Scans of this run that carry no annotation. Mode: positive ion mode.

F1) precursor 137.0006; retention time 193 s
(77.9875 239)
(86.0006 138)
(86.9927 768)
(95.0084 999)
(95.9984 981)
(97.0039 97)
(98.9815 67)
(104.0129 611)
(116.0071 152)
(125.0097 134)

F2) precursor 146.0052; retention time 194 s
(70.9551 476)
(77.9862 380)
(86.9915 999)
(95.0033 550)
(96.0011 480)
(97.0003 755)
(108.9560 507)
(116.9061 664)
(134.9189 634)
(137.9292 429)

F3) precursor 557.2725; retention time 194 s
(79.0203 999)
(121.0978 121)
(133.1034 176)
(177.0541 121)
(365.2114 183)
(393.2101 610)
(394.2076 151)
(411.2186 310)
(425.2341 203)
(443.2438 412)

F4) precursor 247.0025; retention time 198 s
(90.9018 296)
(143.0119 612)
(143.9832 339)
(153.8922 319)
(159.0071 999)
(168.9161 254)
(168.9903 480)
(171.9061 527)
(186.9282 735)
(187.0025 627)

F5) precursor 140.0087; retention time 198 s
(78.9951 304)
(80.9858 108)
(88.9960 251)
(94.9466 89)
(97.0081 399)
(99.0049 999)
(117.0132 88)
(125.0011 156)
(125.9558 83)
(125.9710 129)

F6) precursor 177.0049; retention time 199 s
(86.0036 270)
(86.9998 213)
(95.0086 999)
(96.0053 298)
(97.0018 179)
(104.0136 505)
(105.0149 134)
(116.0061 324)
(117.0033 223)
(147.0069 117)

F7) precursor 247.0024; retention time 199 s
(90.9032 188)
(125.0038 285)
(143.0125 520)
(153.8947 206)
(159.0072 999)
(168.9190 176)
(168.9950 217)
(171.9039 207)
(186.9252 273)
(187.0026 673)

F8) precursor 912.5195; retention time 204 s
(85.0269 86)
(129.0540 85)
(177.1638 64)
(189.1634 75)
(191.1775 72)
(245.1918 73)
(255.2143 98)
(405.3526 203)
(423.3629 999)
(424.3679 282)

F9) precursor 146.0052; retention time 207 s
(72.9378 343)
(77.9850 320)
(86.9912 420)
(95.0066 655)
(95.9982 603)
(104.0145 359)
(116.0087 578)
(116.9092 548)
(116.9772 295)
(134.9237 999)

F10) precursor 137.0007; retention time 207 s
(77.9860 137)
(86.0020 146)
(86.9924 790)
(87.9955 130)
(95.0084 984)
(95.9981 662)
(97.0067 128)
(99.0042 120)
(104.0141 999)
(116.0080 215)

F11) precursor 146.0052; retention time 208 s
(71.9270 225)
(72.9361 187)
(72.9473 207)
(77.9889 231)
(86.0036 418)
(86.9915 999)
(95.0105 445)
(95.9989 951)
(97.0050 268)
(111.0575 240)

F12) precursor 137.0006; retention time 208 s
(77.9859 541)
(86.0028 453)
(86.9930 731)
(87.9993 81)
(95.0085 999)
(95.9976 868)
(102.0000 58)
(104.0140 481)
(116.0047 148)
(125.0115 212)

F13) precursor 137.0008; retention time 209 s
(77.9868 377)
(86.0024 399)
(86.9929 888)
(90.0011 103)
(95.0077 999)
(95.9982 977)
(99.0014 62)
(104.0134 711)
(116.0047 224)
(125.0094 142)

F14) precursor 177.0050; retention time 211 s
(86.0036 222)
(95.0088 999)
(96.0058 256)
(104.0145 473)
(105.0112 92)
(108.9944 86)
(116.0053 246)
(117.0032 219)
(125.0098 89)
(147.0058 97)

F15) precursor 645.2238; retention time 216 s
(91.0535 350)
(205.1010 804)
(215.0841 332)
(233.0958 589)
(288.0927 665)
(297.0951 389)
(325.0750 907)
(343.0864 262)
(395.1316 999)
(404.1379 875)

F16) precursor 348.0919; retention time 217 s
(91.0540 999)
(163.0204 314)
(204.0911 235)
(205.1000 738)
(215.0821 498)
(233.0975 675)
(271.1548 230)
(288.0907 610)
(295.0487 265)
(325.0724 422)

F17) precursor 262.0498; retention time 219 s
(91.0537 850)
(134.9784 905)
(152.9886 607)
(170.9977 485)
(202.0450 664)
(203.0874 469)
(204.0927 421)
(205.1004 999)
(215.0864 839)
(233.0980 312)

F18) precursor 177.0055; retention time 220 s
(86.0031 255)
(86.9951 117)
(95.0086 999)
(96.0059 424)
(104.0137 482)
(105.0126 249)
(116.0057 380)
(117.0035 181)
(118.0003 125)
(125.0107 170)

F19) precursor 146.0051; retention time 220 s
(77.9877 319)
(86.9915 320)
(95.0126 999)
(95.9974 436)
(104.0135 124)
(116.1136 124)
(116.9072 242)
(125.0200 226)
(134.9222 399)
(136.9536 161)

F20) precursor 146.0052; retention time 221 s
(71.9272 643)
(76.9976 509)
(95.0087 999)
(95.9951 730)
(108.9547 702)
(116.0034 588)
(116.8667 395)
(125.0108 439)
(134.9182 950)
(135.9207 482)

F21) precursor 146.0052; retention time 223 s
(70.9598 181)
(88.9700 257)
(90.9464 342)
(95.0080 999)
(95.9992 798)
(104.0066 292)
(106.9816 161)
(107.9912 187)
(133.9124 161)
(134.9183 263)

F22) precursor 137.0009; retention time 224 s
(77.9872 208)
(84.0941 82)
(86.0014 185)
(86.9923 686)
(95.0084 999)
(95.9970 632)
(97.0006 117)
(104.0149 517)
(116.0053 326)
(125.0115 110)

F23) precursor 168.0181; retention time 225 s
(79.0047 97)
(92.9791 124)
(92.9926 143)
(100.0008 749)
(101.0051 273)
(101.9982 999)
(108.0174 900)
(109.0046 391)
(138.0175 211)
(138.9895 196)

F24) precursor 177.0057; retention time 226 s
(86.0042 170)
(86.9957 102)
(87.9951 97)
(95.0084 999)
(96.0051 324)
(104.0146 379)
(105.0119 138)
(116.0055 316)
(117.0039 183)
(117.9999 103)

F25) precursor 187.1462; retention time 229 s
(91.0536 209)
(128.0615 484)
(129.0674 403)
(141.0687 249)
(142.0786 837)
(143.0848 999)
(145.1018 427)
(157.1011 856)
(172.1231 572)
(187.1456 526)

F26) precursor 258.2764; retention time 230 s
(101.9503 999)
(119.9605 529)
(137.9698 237)
(152.9516 231)
(155.9777 254)
(158.1218 112)
(179.9657 344)
(197.9776 342)
(215.9857 840)
(258.2773 481)

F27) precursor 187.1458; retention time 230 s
(119.0830 238)
(128.0602 170)
(141.0690 271)
(142.0764 665)
(143.0845 999)
(145.1026 206)
(157.1016 667)
(158.9525 195)
(168.9184 142)
(172.1232 551)

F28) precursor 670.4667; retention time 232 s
(72.0803 222)
(86.0954 458)
(185.1284 292)
(274.1745 242)
(298.2385 999)
(299.2431 276)
(397.3081 910)
(398.3134 180)
(510.3907 502)
(581.4324 313)

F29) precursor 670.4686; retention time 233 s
(72.0795 319)
(86.0960 396)
(114.0537 201)
(126.0903 281)
(274.1748 146)
(298.2379 999)
(397.3091 693)
(510.3888 465)
(511.3982 172)
(581.4407 146)

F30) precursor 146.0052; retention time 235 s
(86.0030 201)
(86.9922 999)
(94.9913 144)
(95.0096 614)
(95.9978 598)
(104.0115 368)
(107.9928 195)
(108.9574 157)
(125.0084 379)
(134.9239 244)

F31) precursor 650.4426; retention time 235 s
(72.0800 393)
(86.0957 487)
(126.0904 640)
(157.1355 374)
(278.2128 433)
(296.2222 383)
(349.2843 373)
(377.2850 749)
(490.3650 728)
(650.4484 999)

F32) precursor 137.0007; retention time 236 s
(69.9864 53)
(77.9870 146)
(79.0200 60)
(86.0013 209)
(86.9925 999)
(95.0096 774)
(95.9992 566)
(104.0134 242)
(105.0158 86)
(116.0058 289)

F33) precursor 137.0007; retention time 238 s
(76.9956 88)
(77.9844 262)
(86.0035 189)
(86.9933 732)
(95.0086 999)
(95.9989 784)
(104.0144 718)
(105.0094 80)
(116.0058 249)
(125.0135 112)

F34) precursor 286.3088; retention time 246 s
(71.0856 126)
(74.9718 123)
(123.1116 65)
(151.1435 77)
(207.8872 72)
(209.1521 32)
(268.2986 80)
(286.3093 999)

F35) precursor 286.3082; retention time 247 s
(71.0904 754)
(155.9615 447)
(167.9193 434)
(190.9868 434)
(202.8730 793)
(229.0570 818)
(229.9535 392)
(241.2418 514)
(244.1263 999)

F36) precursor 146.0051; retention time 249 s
(72.9350 305)
(86.0016 249)
(86.9900 999)
(95.0094 561)
(95.9969 853)
(107.9626 351)
(116.0035 232)
(116.1562 249)
(134.9157 394)
(136.9189 229)

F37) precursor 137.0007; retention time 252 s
(77.9870 340)
(78.9948 178)
(82.0672 210)
(86.9921 945)
(87.9984 189)
(95.0097 999)
(95.9973 965)
(98.9998 216)
(104.0158 942)
(116.0002 181)

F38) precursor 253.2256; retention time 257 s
(71.0585 101)
(91.0547 64)
(127.0897 45)
(128.9252 52)
(139.9211 231)
(145.0552 67)
(149.9067 39)
(155.8943 43)
(177.8936 67)
(253.2271 999)

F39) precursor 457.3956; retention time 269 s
(95.0863 36)
(110.0601 65)
(128.0702 181)
(146.0801 42)
(226.2148 36)
(240.2318 999)
(241.2004 36)
(241.2349 158)
(345.2751 49)
(457.4017 537)

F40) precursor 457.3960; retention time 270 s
(71.0844 40)
(110.0603 57)
(128.0719 107)
(183.1715 49)
(240.1978 127)
(240.2329 999)
(241.2339 156)
(309.2534 44)
(345.2730 49)
(457.4028 481)

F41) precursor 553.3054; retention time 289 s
(251.0462 845)
(252.0531 99)
(307.1087 390)
(308.1122 50)
(363.1727 999)
(364.1742 61)
(419.2379 694)
(420.2375 124)
(475.3007 271)
(476.3025 103)

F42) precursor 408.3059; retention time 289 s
(81.0135 126)
(94.0258 223)
(97.1066 164)
(108.0427 188)
(178.1205 140)
(186.9908 138)
(221.1798 216)
(248.1601 168)
(250.1793 999)
(267.1733 127)

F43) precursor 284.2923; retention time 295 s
(74.9399 99)
(92.9477 111)
(102.0885 105)
(105.0365 90)
(115.9603 83)
(116.9720 95)
(199.1850 101)
(228.8966 81)
(251.9141 115)
(284.2938 999)

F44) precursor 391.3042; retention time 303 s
(71.0301 9)
(77.0071 14)
(79.0208 120)
(89.0352 12)
(95.0141 14)
(97.0309 10)
(131.0877 10)
(239.1681 10)
(257.2090 9)
(391.3070 999)

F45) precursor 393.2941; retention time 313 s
(105.0479 76)
(115.9682 65)
(149.0229 195)
(150.0256 60)
(170.9387 90)
(192.9825 57)
(210.9317 62)
(281.1709 116)
(291.0743 62)
(393.2982 999)

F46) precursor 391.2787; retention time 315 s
(79.0135 89)
(101.0327 78)
(109.0624 81)
(149.0233 999)
(166.0460 72)
(187.1142 81)
(191.0890 87)
(312.3199 205)
(313.3324 324)
(391.2806 143)

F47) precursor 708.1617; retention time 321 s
(225.0585 11)
(226.0505 15)
(227.0473 10)
(301.0621 15)
(359.0585 11)
(467.7811 8)
(475.3873 9)
(484.2007 8)
(706.5694 10)
(708.1717 999)

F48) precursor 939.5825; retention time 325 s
(80.9456 121)
(133.9722 145)
(153.0355 116)
(209.0857 133)
(219.1714 999)
(232.9946 121)
(301.1776 122)
(311.1886 145)
(661.3992 238)
(752.0015 117)

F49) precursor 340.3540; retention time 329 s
(88.0750 118)
(130.9950 30)
(153.9546 28)
(155.9442 32)
(159.1178 29)
(200.9517 24)
(206.9772 26)
(210.8841 26)
(218.0144 51)
(340.3580 999)

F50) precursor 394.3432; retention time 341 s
(115.1537 22)
(134.0957 629)
(135.0996 46)
(177.0162 18)
(250.1552 17)
(251.1696 30)
(253.1265 18)
(322.2501 52)
(323.2623 36)
(394.3478 999)

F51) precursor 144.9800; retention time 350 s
(103.9517 92)
(121.9655 999)
(123.9663 43)
(131.9634 262)

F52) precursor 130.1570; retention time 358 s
(78.0141 114)
(98.0073 114)
(116.9697 167)
(130.1579 999)

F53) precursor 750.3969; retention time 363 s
(331.1471 36)
(333.0667 31)
(387.2092 28)
(487.1904 33)
(693.3533 141)
(694.3579 73)
(695.3502 60)
(709.3837 999)
(710.3885 380)
(711.3835 320)

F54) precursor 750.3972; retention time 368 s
(147.1150 44)
(487.1862 35)
(631.4301 35)
(693.3535 90)
(694.3558 68)
(695.3486 50)
(709.3809 999)
(710.3876 425)
(711.3837 338)
(712.3848 43)

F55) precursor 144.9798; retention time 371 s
(74.9302 51)
(98.9490 80)
(103.9554 79)
(121.9657 999)
(123.9596 91)
(131.9658 185)

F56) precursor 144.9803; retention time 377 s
(80.9342 172)
(98.9483 102)
(103.9541 90)
(121.9663 999)
(131.9647 224)

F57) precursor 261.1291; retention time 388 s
(92.9514 128)
(108.8896 92)
(154.9463 112)
(154.9688 127)
(156.9503 101)
(156.9659 132)
(170.9955 209)
(176.0040 196)
(194.0124 152)
(261.1312 999)

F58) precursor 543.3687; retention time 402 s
(180.9460 999)
(182.9398 488)
(198.9561 305)
(218.9970 200)
(220.9823 404)
(329.1098 433)
(331.1200 323)
(459.2839 283)
(509.1521 255)
(543.3760 775)

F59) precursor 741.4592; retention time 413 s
(383.1404 368)
(439.2037 559)
(440.2106 143)
(495.2672 930)
(496.2728 249)
(551.3299 512)
(607.3939 657)
(608.3950 223)
(663.4558 999)
(664.4595 308)

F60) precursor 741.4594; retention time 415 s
(327.0741 193)
(383.1397 392)
(439.2016 726)
(495.2634 969)
(496.2683 236)
(551.3273 539)
(607.3895 823)
(608.3926 291)
(663.4534 999)
(664.4510 327)

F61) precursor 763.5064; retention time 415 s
(90.9767 39)
(101.0694 999)
(102.0718 36)
(102.1269 232)
(103.1286 35)
(320.9988 16)
(684.9672 17)
(685.4315 666)
(686.4368 268)
(687.3947 21)

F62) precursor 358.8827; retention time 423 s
(152.9522 234)
(153.9580 410)
(170.9598 455)
(209.8712 137)
(254.8898 154)
(270.8826 216)
(280.8686 357)
(288.8942 150)
(298.8760 999)
(300.8748 126)

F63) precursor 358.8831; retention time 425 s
(137.9318 279)
(152.9521 986)
(153.9594 998)
(172.9555 242)
(193.8568 206)
(252.8717 198)
(270.8874 913)
(280.8712 998)
(288.8977 693)
(298.8802 999)

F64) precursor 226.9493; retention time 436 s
(79.0227 160)
(90.9760 999)
(117.9640 99)
(149.9441 115)
(158.9585 147)
(159.9264 48)
(204.0184 79)

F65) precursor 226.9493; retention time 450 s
(90.9781 999)
(118.9650 89)
(132.0497 141)
(158.9662 309)
(186.9969 73)

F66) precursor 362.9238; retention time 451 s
(90.9787 999)
(107.0160 79)
(138.9160 94)
(158.9656 758)
(213.9085 88)
(226.9504 385)
(246.9133 73)
(298.8852 287)
(302.8804 93)
(316.9057 160)

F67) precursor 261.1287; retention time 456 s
(92.9477 50)
(124.9359 102)
(133.0681 57)
(135.0887 37)
(145.0707 45)
(147.0801 47)
(154.9482 124)
(170.9985 68)
(194.0133 52)
(261.1313 999)

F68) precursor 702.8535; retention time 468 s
(90.9766 464)
(158.9642 521)
(226.9516 999)
(227.9558 27)
(294.9387 101)
(362.9280 340)
(363.9276 35)
(430.9149 253)
(498.9111 28)
(566.8899 22)

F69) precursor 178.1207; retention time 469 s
(79.0216 104)
(90.9471 102)
(91.0543 999)
(95.0063 55)
(119.0488 222)
(120.9358 60)
(133.9595 67)
(134.9547 209)
(152.9656 75)
(178.1222 297)

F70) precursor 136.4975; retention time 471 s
(76.9955 43)
(77.9868 189)
(86.0028 288)
(86.9925 736)
(95.0089 999)
(95.9984 677)
(96.9948 25)
(99.0042 33)
(104.0135 416)
(116.0059 44)

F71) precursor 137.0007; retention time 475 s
(77.9874 273)
(86.0036 338)
(86.9923 800)
(87.9991 96)
(95.0090 999)
(95.9986 716)
(97.0007 92)
(104.0138 538)
(116.0052 208)
(125.0102 94)

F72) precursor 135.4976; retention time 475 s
(72.9345 175)
(86.0066 166)
(86.9930 645)
(90.9460 403)
(95.0079 999)
(95.9984 728)
(100.9424 151)
(104.0158 489)
(105.9409 104)
(108.9614 162)

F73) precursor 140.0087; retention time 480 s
(76.9584 104)
(78.9973 310)
(80.9915 298)
(88.9888 99)
(97.0070 999)
(99.0030 899)
(101.9952 167)
(110.0100 114)
(124.9664 211)
(140.0116 118)

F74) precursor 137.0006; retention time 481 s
(77.9863 145)
(86.0008 215)
(86.9925 716)
(87.9960 117)
(95.0087 999)
(95.9985 672)
(97.0024 88)
(99.0046 67)
(104.0147 526)
(116.0055 132)

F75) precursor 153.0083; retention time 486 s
(78.9972 466)
(90.9475 408)
(97.0070 999)
(101.0139 190)
(104.9947 305)
(108.9603 210)
(110.0180 202)
(123.0089 201)
(140.9795 245)
(141.0160 478)

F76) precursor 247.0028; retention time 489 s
(125.0009 233)
(140.9960 201)
(143.0108 589)
(143.9826 338)
(159.0063 999)
(168.9168 278)
(168.9909 370)
(171.9035 387)
(186.9275 485)
(187.0017 599)

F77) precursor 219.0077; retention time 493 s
(97.0073 90)
(99.0052 159)
(128.9992 74)
(140.9977 203)
(143.9825 465)
(152.9700 107)
(158.9538 425)
(159.0063 999)
(161.9959 66)
(219.0098 260)

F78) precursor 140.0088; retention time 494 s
(78.9970 210)
(80.9901 184)
(96.0052 67)
(97.0073 999)
(99.0026 302)
(108.9944 111)
(110.0080 125)
(115.0244 73)
(117.0145 127)
(124.9647 363)

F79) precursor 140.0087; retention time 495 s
(78.9951 214)
(80.9892 166)
(88.9935 68)
(95.9528 44)
(97.0078 999)
(99.0037 324)
(117.0117 67)
(118.0195 106)
(118.9870 65)
(125.9689 57)

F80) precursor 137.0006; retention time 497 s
(77.9875 271)
(86.0053 132)
(86.9914 391)
(87.9977 65)
(95.0078 999)
(95.9986 640)
(100.9368 60)
(104.0145 525)
(116.0067 54)
(125.0103 137)

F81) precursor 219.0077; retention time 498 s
(97.0076 59)
(134.9559 76)
(140.9982 146)
(143.9308 143)
(143.9828 283)
(145.9832 42)
(157.0114 51)
(158.9535 100)
(159.0062 999)
(177.0173 34)

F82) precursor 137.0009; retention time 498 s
(77.9868 195)
(86.0024 205)
(86.9923 500)
(87.9966 76)
(95.0092 999)
(95.0545 72)
(95.9978 444)
(97.0047 97)
(104.0143 454)
(118.9447 62)

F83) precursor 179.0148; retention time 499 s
(97.0064 95)
(99.0023 90)
(101.0029 365)
(119.0145 77)
(120.9534 77)
(131.9956 80)
(134.9555 130)
(140.0107 687)
(142.9758 296)
(159.0072 999)

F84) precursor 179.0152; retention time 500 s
(72.9365 78)
(101.0029 408)
(110.0091 145)
(124.9620 90)
(134.9550 178)
(140.0098 303)
(142.9760 321)
(143.9804 102)
(159.0070 999)
(174.9884 94)

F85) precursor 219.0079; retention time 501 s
(90.9431 52)
(97.0081 90)
(125.9735 74)
(140.9960 102)
(143.9815 306)
(152.9676 53)
(158.9131 70)
(158.9569 97)
(159.0065 999)
(219.0098 61)

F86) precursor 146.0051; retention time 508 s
(70.9547 261)
(86.9914 774)
(90.9468 618)
(95.0062 903)
(95.9977 335)
(106.9775 337)
(108.9584 288)
(116.9098 971)
(125.0107 275)
(134.9192 999)

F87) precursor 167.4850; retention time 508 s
(100.0008 999)
(101.9984 513)
(108.0176 244)
(109.0073 819)
(111.0039 268)
(134.9187 292)
(134.9563 235)
(138.9917 340)
(152.9640 250)
(157.0120 198)

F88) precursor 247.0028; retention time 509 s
(125.0011 301)
(140.9975 212)
(143.0111 219)
(143.9848 309)
(153.8932 224)
(159.0071 999)
(168.9933 167)
(171.9040 295)
(186.9275 414)
(187.0011 467)

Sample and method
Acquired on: Maxis II HD Bruker q-TOF
Study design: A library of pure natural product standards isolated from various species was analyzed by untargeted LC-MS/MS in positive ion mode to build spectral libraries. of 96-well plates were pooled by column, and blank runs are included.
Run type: standard
Dataset: NIH NPAC ACONN Natural Products 2179 Standards analyzed by untargeted LC-MS/MS in positive ion mode part 2
Tags: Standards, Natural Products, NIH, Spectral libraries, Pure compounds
